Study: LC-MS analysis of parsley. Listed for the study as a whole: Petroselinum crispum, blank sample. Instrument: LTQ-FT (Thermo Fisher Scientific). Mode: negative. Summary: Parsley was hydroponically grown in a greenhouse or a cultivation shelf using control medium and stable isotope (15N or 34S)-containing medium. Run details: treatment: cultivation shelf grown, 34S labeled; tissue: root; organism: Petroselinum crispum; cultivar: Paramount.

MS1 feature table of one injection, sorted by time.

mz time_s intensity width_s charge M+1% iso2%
423.1608 2252 2.2e4 19 - - -
487.1458 2252 1.3e4 28 - - -
356.0975 2254 2.4e4 16 - - -
787.2599 2254 2.3e4 13 1 37 -
565.2140 2256 1.9e4 15 1 26 -
813.2093 2258 2.6e4 20 1 39 -
693.1872 2258 1.8e4 15 1 35 -
517.2294 2258 1.6e4 16 1 22 -
823.2503 2258 1.6e4 13 1 30 -
997.3568 2260 4.8e4 16 1 53 20
901.2980 2260 4.6e4 16 1 42 15
881.3285 2260 3.2e4 13 1 44 -
695.1463 2262 6.4e4 20 1 30 6
537.1980 2262 2.4e4 49 1 36 -
600.1936 2262 2.4e4 49 1 34 -
666.2404 2262 2.1e4 18 - - -
485.2241 2262 1.5e4 18 1 25 -
671.2194 2262 1.5e4 49 1 32 -
573.1747 2262 1.2e4 51 - - -
1121.4105 2265 1.6e4 13 1 77 -
697.2349 2265 1.3e4 29 1 32 -
563.1409 2267 1.6e4 16 - - -
437.1665 2267 1.6e4 20 1 21 -
387.1661 2267 1.4e4 20 - - -
677.2298 2269 2.9e4 16 1 30 -
725.1935 2269 2.3e4 16 1 32 -
533.1878 2269 2.3e4 16 1 24 -
613.2137 2271 2.2e4 34 1 29 -
727.2452 2271 1.8e4 18 1 38 -
603.1931 2276 4.2e4 22 1 22 -
505.1928 2278 7.2e4 18 1 20 4
525.1618 2278 3.4e4 25 1 25 -
599.1618 2278 1.6e4 20 - - -
1085.3735 2278 1.3e4 25 1 58 -
435.1872 2280 1.4e4 20 1 19 -
361.1503 2282 7.3e4 18 1 15 -
899.3566 2282 1.8e4 18 1 60 -
713.2300 2287 2.4e4 25 1 35 -
511.2397 2289 4.7e4 14 1 24 -
959.3423 2289 1.9e4 14 1 50 -
375.1311 2289 1.6e4 14 1 17 -
1041.3838 2292 3.8e4 14 1 56 20
763.2300 2292 3.4e4 18 1 32 8
1089.3839 2292 2.9e4 16 1 65 21
681.1672 2292 2.3e4 25 1 40 -
879.3156 2292 2.0e4 14 1 38 -
559.1669 2292 2.0e4 23 - - -
927.3162 2292 1.4e4 16 1 43 -
1121.4108 2292 1.3e4 11 - - -
1007.3624 2294 3.0e4 14 1 41 12
597.1825 2294 1.9e4 23 1 26 -
1055.3639 2294 1.6e4 14 1 60 20
485.2241 2296 2.9e4 20 1 21 -
509.2240 2301 3.1e4 15 1 21 -
521.1878 2301 1.3e4 20 1 26 -
517.1563 2303 2.0e4 22 1 20 -
557.1511 2303 1.3e4 20 - - -
443.1030 2305 1.7e4 18 - - -
801.2094 2307 2.4e4 13 1 42 -
747.1986 2309 7.7e4 18 1 30 7
497.2239 2309 5.3e4 64 1 24 -
327.1085 2309 4.1e4 20 1 13 -
181.0716 2309 1.2e4 40 - - -
317.0501 2311 1.8e4 36 1 13 -
639.1566 2311 1.7e4 18 1 24 -
1003.3303 2314 1.4e4 11 1 35 -
649.2345 2318 1.8e4 20 1 43 -
499.2032 2323 4.5e4 16 1 21 -
699.2499 2323 3.6e4 21 1 37 7
679.2351 2325 4.3e4 18 1 32 8
413.1287 2325 2.1e4 23 1 19 -
521.2240 2330 3.0e4 16 1 28 -
523.2034 2330 2.2e4 21 1 18 -
461.1299 2330 1.9e4 16 1 21 -
427.1820 2332 6.6e4 16 1 20 -
381.1765 2332 2.1e4 16 1 20 -
393.1025 2334 4.9e4 21 1 18 -
567.2294 2334 3.9e4 16 1 26 -
487.1457 2334 2.8e4 25 1 25 -
499.1457 2337 1.6e4 23 - - -
521.1876 2337 1.3e4 21 - - -
651.1563 2339 3.0e4 19 1 34 -
307.0657 2339 2.5e4 41 1 14 -
537.1977 2339 1.8e4 16 1 23 -
509.2239 2341 3.9e4 14 1 22 -
811.1933 2344 5.4e4 16 1 33 8
517.1563 2344 4.4e4 18 1 25 -
629.2449 2344 1.8e4 18 1 30 -
591.1928 2344 1.2e4 28 1 25 -
593.1512 2346 1.7e4 18 1 33 -
679.1515 2346 1.5e4 18 1 34 -
583.2032 2348 3.2e4 18 1 29 -
633.2512 2348 2.5e4 18 1 26 -
463.2550 2348 1.6e4 14 1 22 -
498.1618 2350 1.8e4 21 1 26 -
935.2831 2353 1.7e4 16 1 40 -
771.1986 2355 2.4e4 21 1 35 10
699.2500 2355 1.4e4 21 - - -
681.1671 2357 1.9e4 21 1 32 -
597.1827 2357 1.3e4 28 1 34 -
